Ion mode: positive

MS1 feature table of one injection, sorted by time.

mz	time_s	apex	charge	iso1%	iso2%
150.062	68	7.1e0	-	-	-
147.954	69	2.4e1	-	-	-
221.085	69	7.1e0	-	-	-
127.982	69	3.8e0	-	-	-
297.095	70	2.2e1	-	-	-
341.825	70	6.1e0	-	-	-
114.962	71	2.1e1	-	-	-
137.967	71	2.0e1	-	-	-
223.066	71	1.3e1	-	-	-
176.969	71	6.1e0	-	-	-
401.742	72	4.1e0	-	-	-
146.961	73	2.0e1	-	-	-
105.962	73	6.1e0	-	-	-
201.022	73	5.1e0	-	-	-
125.969	74	1.6e1	-	-	-
236.943	74	6.1e0	-	-	-
128.956	75	2.0e1	-	-	-
396.046	75	8.1e0	-	-	-
182.966	77	2.5e1	-	-	-
147.957	77	1.9e1	-	-	-
200.025	77	1.3e1	-	-	-
100.967	77	1.2e1	-	-	-
188.981	77	1.0e1	-	-	-
117.935	77	8.1e0	-	-	-
285.858	77	5.1e0	-	-	-
297.088	78	2.9e1	-	-	-
281.056	78	2.4e1	-	-	-
118.088	78	2.3e1	-	-	-
243.899	78	5.7e0	-	-	-
127.040	79	1.4e1	-	-	-
444.793	79	4.1e0	-	-	-
190.975	79	3.0e0	-	-	-
493.988	80	1.5e1	-	-	-
153.135	80	7.1e0	-	-	-
448.995	81	2.9e1	-	-	-
382.845	81	9.1e0	-	-	-
132.049	82	9.1e0	-	-	-
220.438	82	5.1e0	-	-	-
445.051	83	1.6e1	-	-	-
103.967	83	1.6e1	-	-	-
149.953	83	1.3e1	-	-	-
114.961	84	2.0e1	-	-	-
156.974	84	1.1e1	-	-	-
223.991	84	7.1e0	-	-	-
299.863	84	5.1e0	-	-	-
118.946	85	6.3e0	-	-	-
161.977	86	2.1e1	-	-	-
161.972	87	2.4e1	-	-	-
131.955	87	8.4e0	-	-	-
285.840	87	3.0e0	-	-	-
117.962	88	2.4e1	-	-	-
138.981	88	1.6e1	-	-	-
100.015	88	8.1e0	-	-	-
114.040	89	1.4e1	-	-	-
108.965	89	1.2e1	-	-	-
414.029	90	2.3e1	-	-	-
198.052	90	1.2e1	-	-	-
130.975	90	1.1e1	-	-	-
145.051	91	1.8e1	-	-	-
162.997	93	1.6e1	-	-	-
133.979	93	1.1e1	-	-	-
187.977	93	8.1e0	-	-	-
114.076	93	5.1e0	-	-	-
126.974	94	7.1e0	-	-	-
114.958	95	2.2e1	-	-	-
138.976	95	2.1e1	-	-	-
383.851	95	8.1e0	-	-	-
304.861	95	8.0e0	-	-	-
124.958	95	5.1e0	-	-	-
130.050	96	2.3e1	-	-	-
182.965	96	2.2e1	-	-	-
281.052	97	2.0e1	-	-	-
101.508	97	1.1e1	-	-	-
100.966	98	1.7e1	-	-	-
200.018	98	3.0e0	-	-	-
185.991	99	1.2e1	-	-	-
383.844	99	7.8e0	-	-	-
211.436	99	7.1e0	-	-	-
384.842	100	5.1e0	-	-	-
410.802	101	9.1e0	-	-	-
103.963	102	1.5e1	-	-	-
117.938	102	1.1e1	-	-	-
146.066	102	7.1e0	-	-	-
250.858	102	5.1e0	-	-	-
147.956	103	2.0e1	-	-	-
446.776	103	5.3e0	-	-	-
187.985	104	1.1e1	-	-	-
435.755	104	5.1e0	-	-	-
281.056	106	1.5e1	-	-	-
110.981	106	1.3e1	-	-	-
223.989	106	7.7e0	-	-	-
163.966	106	7.1e0	-	-	-
124.954	106	4.1e0	-	-	-
297.086	107	2.8e1	-	-	-
300.864	107	1.1e1	-	-	-
128.037	107	7.1e0	-	-	-
113.037	109	2.1e1	-	-	-
188.981	109	1.2e1	-	-	-
102.969	109	1.1e1	-	-	-
146.962	110	1.4e1	-	-	-
113.948	110	1.1e1	-	-	-
126.971	110	8.1e0	-	-	-
174.960	110	4.1e0	-	-	-
154.968	111	2.9e1	-	-	-
241.159	111	1.6e1	-	-	-
116.959	111	1.3e1	-	-	-
221.085	111	7.1e0	-	-	-
442.789	111	6.1e0	-	-	-
113.968	112	9.1e0	-	-	-
125.967	113	2.1e1	-	-	-
144.967	113	1.8e1	-	-	-
141.989	114	1.8e1	-	-	-
149.026	115	5.1e0	-	-	-
182.968	116	2.1e1	-	-	-
103.966	116	1.2e1	-	-	-
195.997	117	4.1e0	-	-	-
241.890	117	4.1e0	-	-	-
185.996	118	1.3e1	-	-	-
124.959	118	1.1e1	-	-	-
124.963	119	7.6e0	-	-	-
223.990	119	6.1e0	-	-	-
178.995	121	1.3e1	-	-	-
299.089	122	7.1e0	-	-	-
108.519	122	4.1e0	-	-	-
100.960	123	1.3e1	-	-	-
310.164	123	1.1e1	-	-	-
128.954	124	1.8e1	-	-	-
431.178	124	1.7e1	-	-	-
113.940	124	7.2e0	-	-	-
221.089	124	5.1e0	-	-	-
147.955	125	1.9e1	-	-	-
385.851	125	9.9e0	-	-	-
130.973	126	1.9e1	-	-	-
119.961	126	1.1e1	-	-	-
102.508	126	7.1e0	-	-	-
153.133	126	6.1e0	-	-	-
445.785	129	9.1e0	-	-	-
540.177	129	6.2e0	-	-	-
102.968	129	5.1e0	-	-	-
328.855	129	4.2e0	-	-	-
408.779	130	7.1e0	-	-	-
291.892	131	1.2e1	-	-	-
130.968	132	1.6e1	-	-	-
153.961	132	1.1e1	-	-	-
260.892	132	9.1e0	-	-	-
156.968	132	7.5e0	-	-	-
538.209	133	2.7e1	-	-	-
128.954	133	1.8e1	-	-	-
108.515	133	6.0e0	-	-	-
113.967	134	2.5e1	-	-	-
178.995	135	1.3e1	-	-	-
112.963	135	7.1e0	-	-	-
128.956	136	1.3e1	-	-	-
178.992	136	9.9e0	-	-	-
124.956	137	1.2e1	-	-	-
506.223	138	2.3e1	-	-	-
102.509	138	7.1e0	-	-	-
179.069	139	6.1e0	-	-	-
100.959	140	1.3e1	-	-	-
182.969	141	1.8e1	-	-	-
439.056	142	2.1e1	-	-	-
127.976	142	1.0e1	-	-	-
188.982	142	8.1e0	-	-	-
128.032	142	6.1e0	-	-	-
118.967	143	8.1e0	-	-	-
313.917	143	7.1e0	-	-	-
254.865	143	4.1e0	-	-	-
130.970	144	1.7e1	-	-	-
158.003	144	7.1e0	-	-	-
108.514	145	1.0e1	-	-	-
250.872	145	8.1e0	-	-	-
112.958	145	6.1e0	-	-	-
125.967	146	2.6e1	-	-	-
128.952	146	1.5e1	-	-	-
147.956	146	1.4e1	-	-	-
158.009	146	7.1e0	-	-	-
101.011	147	2.3e1	-	-	-
267.906	147	1.2e1	-	-	-
161.973	147	1.0e1	-	-	-
293.881	147	8.1e0	-	-	-
156.970	148	1.1e1	-	-	-
380.854	149	9.1e0	-	-	-
133.979	150	2.7e1	-	-	-
153.135	150	6.1e0	-	-	-
187.931	150	5.1e0	-	-	-
259.865	151	9.1e0	-	-	-
195.993	151	4.1e0	-	-	-
142.996	152	3.0e1	-	-	-
108.964	152	1.5e1	-	-	-
185.993	152	1.1e1	-	-	-
443.769	152	8.1e0	-	-	-
343.873	152	6.1e0	-	-	-
182.965	153	1.7e1	-	-	-
128.957	153	1.5e1	-	-	-
188.973	153	8.1e0	-	-	-
102.509	154	1.0e1	-	-	-
101.509	156	3.0e1	-	-	-
100.960	156	2.0e1	-	-	-
116.967	156	1.2e1	-	-	-
301.849	156	8.0e0	-	-	-
